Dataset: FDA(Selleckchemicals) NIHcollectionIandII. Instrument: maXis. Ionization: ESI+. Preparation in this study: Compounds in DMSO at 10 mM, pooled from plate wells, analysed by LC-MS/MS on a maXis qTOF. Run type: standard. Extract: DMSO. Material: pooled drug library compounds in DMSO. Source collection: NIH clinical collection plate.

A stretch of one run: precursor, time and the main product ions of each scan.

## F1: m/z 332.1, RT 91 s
above 70% of base peak: 332.1
10-30%: 131.1	155.1	243.1	286.1
below 10%: 133.1	134.0	139.0	154.1	157.1	186.0	187.0	203.0	212.0	215.1	217.1	232.1	234.1	235.1	235.5	237.1	260.4	271.1	284.6	287.1	314.1	314.2	332.2

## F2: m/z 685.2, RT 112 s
above 70% of base peak: 354.1
30-70%: 254.1
10-30%: 255.1	280.1	281.1	355.1
below 10%: 143.1	169.3	210.0	229.8	256.1	282.1	308.1	356.1	479.8	508.7	561.8

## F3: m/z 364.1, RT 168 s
above 70% of base peak: 364.1
30-70%: 263.1	320.1
10-30%: 234.0	265.1	321.1	322.1
below 10%: 117.1	164.8	166.1	184.1	206.9	215.0	226.7	235.0	256.1	262.1	265.1	266.1	285.0	289.0	291.9	303.1	316.6	320.9	339.1	341.2	362.2

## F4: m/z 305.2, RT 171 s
above 70% of base peak: 305.2
10-30%: 226.1	246.0
below 10%: 53.7	100.0	118.9	189.0	213.0	224.1	227.9	229.0	232.1	234.0	238.1	242.0	246.9	253.9	258.1	263.9	265.1	266.0	281.9	285.2	295.5	303.1	303.2	304.9

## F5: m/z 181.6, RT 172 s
above 70% of base peak: 181.6
30-70%: 172.6
10-30%: 173.1	173.6
below 10%: 91.4	98.0	116.7	142.0	150.6	153.1	159.1

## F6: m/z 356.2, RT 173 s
above 70% of base peak: 356.2
30-70%: 228.0
10-30%: 229.0	296.1
below 10%: 112.1	113.1	121.1	151.1	203.1	230.0	237.0	242.0	243.0	261.1	279.0	296.0	296.1	336.2	348.2

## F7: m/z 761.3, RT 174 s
above 70% of base peak: 392.2
10-30%: 393.2	410.2	761.3
below 10%: 279.6	292.7	308.6	328.9	390.1	390.2	391.0	391.1	392.0	393.2	394.2	444.9	590.7	627.8	639.4	655.5	697.8	749.4

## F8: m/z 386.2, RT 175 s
above 70% of base peak: 242.0	386.2
10-30%: 196.0	214.0	243.1	384.1
below 10%: 244.0

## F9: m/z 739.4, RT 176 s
above 70% of base peak: 370.2
10-30%: 242.0	371.2
below 10%: 155.1	213.1	314.1	350.4	357.2	370.2	374.2	378.1	475.0	640.9	662.1	701.6

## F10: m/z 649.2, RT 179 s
above 70% of base peak: 356.1	358.1	649.2
30-70%: 357.1
10-30%: 359.1
below 10%: 245.5

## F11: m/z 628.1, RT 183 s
above 70% of base peak: 327.0
10-30%: 295.0	325.0	328.0	379.0	476.6	477.1	529.0
below 10%: 144.4	221.2	227.0	244.9	260.6	283.0	307.1	322.2	356.2	465.0	468.9	476.1	574.4	626.2

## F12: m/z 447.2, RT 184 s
above 70% of base peak: 207.1
30-70%: 429.2	430.2
10-30%: 178.1	179.1	180.1	181.1	190.1	191.1	206.1	208.1	357.2	447.2
below 10%: 175.2	177.1	186.5	193.1	195.1	206.6	206.7	234.5	235.1	343.0	370.2	392.6	401.2	404.0	428.3

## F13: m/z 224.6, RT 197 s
above 70% of base peak: 224.6
10-30%: 190.0
below 10%: 52.7	68.2	98.1	118.0	121.1	121.9	124.1	131.1	144.0	152.0	153.0	153.0	157.0	163.1	167.9	173.1	174.0	176.1	197.0	200.1	203.9	206.1	207.1	209.1	211.1	224.5

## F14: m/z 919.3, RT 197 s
above 70% of base peak: 470.1
30-70%: 472.1
10-30%: 471.1	473.1	474.1
below 10%: 198.0	205.0	285.1	512.0	765.8

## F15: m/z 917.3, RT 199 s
above 70% of base peak: 470.1
30-70%: 360.2	375.1
10-30%: 111.7	361.2	398.9	454.9	455.6	465.9	468.2	471.1	472.1	473.1	474.1	678.0	691.3	734.8	736.9	762.1	790.0

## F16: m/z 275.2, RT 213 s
above 70% of base peak: 275.2
10-30%: 109.1	145.1	172.1	257.2	258.2	259.2
below 10%: 59.5	67.1	83.3	135.1	140.1	145.1	158.1	162.7	163.1	169.1	176.2	187.2	196.1	201.9	203.1	213.2	213.9	237.2	239.9	240.2	263.9

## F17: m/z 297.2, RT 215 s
above 70% of base peak: 297.2
below 10%: 47.0	49.6	72.6	91.6	93.3	94.9	95.1	131.1	154.1	160.8	175.1	196.9	202.0	211.7	217.1	234.6	251.2	257.3	279.2	281.1	292.9	295.2	296.8	297.1

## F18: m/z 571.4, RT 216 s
above 70% of base peak: 297.2
10-30%: 298.2	315.2
below 10%: 316.2	571.4

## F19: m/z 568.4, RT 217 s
above 70% of base peak: 297.2
10-30%: 298.2	315.2

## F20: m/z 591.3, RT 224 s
above 70% of base peak: 307.2
30-70%: 261.1
10-30%: 308.2
below 10%: 260.9	287.1	302.0	307.1	325.2	359.9	378.8	433.6	449.5	485.0	518.9	570.0	591.3

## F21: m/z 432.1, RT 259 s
above 70% of base peak: 432.1
10-30%: 238.1
below 10%: 100.7	106.1	193.6	217.1	218.1	227.0	239.1	266.3	295.1	296.1	297.1	298.9	355.2	365.0	414.0	430.0	430.3	432.0	432.1	432.3

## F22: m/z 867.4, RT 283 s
above 70% of base peak: 453.2
30-70%: 454.2
10-30%: 455.2
below 10%: 135.1	137.0	437.3	456.2	729.7

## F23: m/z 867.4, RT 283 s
above 70% of base peak: 453.2
10-30%: 454.2	455.2

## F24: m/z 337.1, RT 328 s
above 70% of base peak: 337.1
below 10%: 78.7	83.4	123.1	133.1	135.0	205.0	224.9	235.1	248.9	275.0	291.2	292.9	297.2	307.1	307.6	308.6	335.1	335.2

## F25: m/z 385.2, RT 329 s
above 70% of base peak: 325.2	385.2
30-70%: 224.2	225.2	265.2	267.2	268.2
10-30%: 110.7	169.1	174.1	183.1	187.1	209.1	211.1	223.1	249.2	282.2	283.2	284.2	307.2	326.2	383.1
below 10%: 186.1	194.1	234.1	251.2	281.2	307.2

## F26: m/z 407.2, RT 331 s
above 70% of base peak: 407.2
below 10%: 62.6	267.0	282.0	293.2	315.2	320.6	321.5	347.2	348.1	348.2	349.2	354.9	361.1	402.5	407.4	407.4

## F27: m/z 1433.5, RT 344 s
above 70% of base peak: 727.2	729.2
30-70%: 728.2	730.2
10-30%: 731.2
below 10%: 732.2

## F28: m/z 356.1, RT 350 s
above 70% of base peak: 258.0	326.1	354.1
30-70%: 182.6	256.0	325.6	326.6	327.1	353.6
10-30%: 118.1	136.1	159.0	161.0	168.6	169.1	174.6	188.6	189.1	197.6	210.6	211.1	257.0	260.0	321.2	325.1	327.6	337.2	356.1

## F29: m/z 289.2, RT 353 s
above 70% of base peak: 289.2
below 10%: 65.7	102.1	133.9	142.1	165.1	177.0	177.0	189.9	197.0	212.9	214.0	220.9	227.0	233.1	251.1	270.3	287.1	289.3

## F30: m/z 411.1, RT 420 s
above 70% of base peak: 411.1
below 10%: 78.3	90.4	121.7	122.0	135.1	195.1	205.7	217.9	247.0	250.2	274.0	278.9	284.9	297.2	299.1	301.1	303.2	308.5	316.8	360.1	371.2	372.2	390.1	398.8	409.2	411.0	411.3
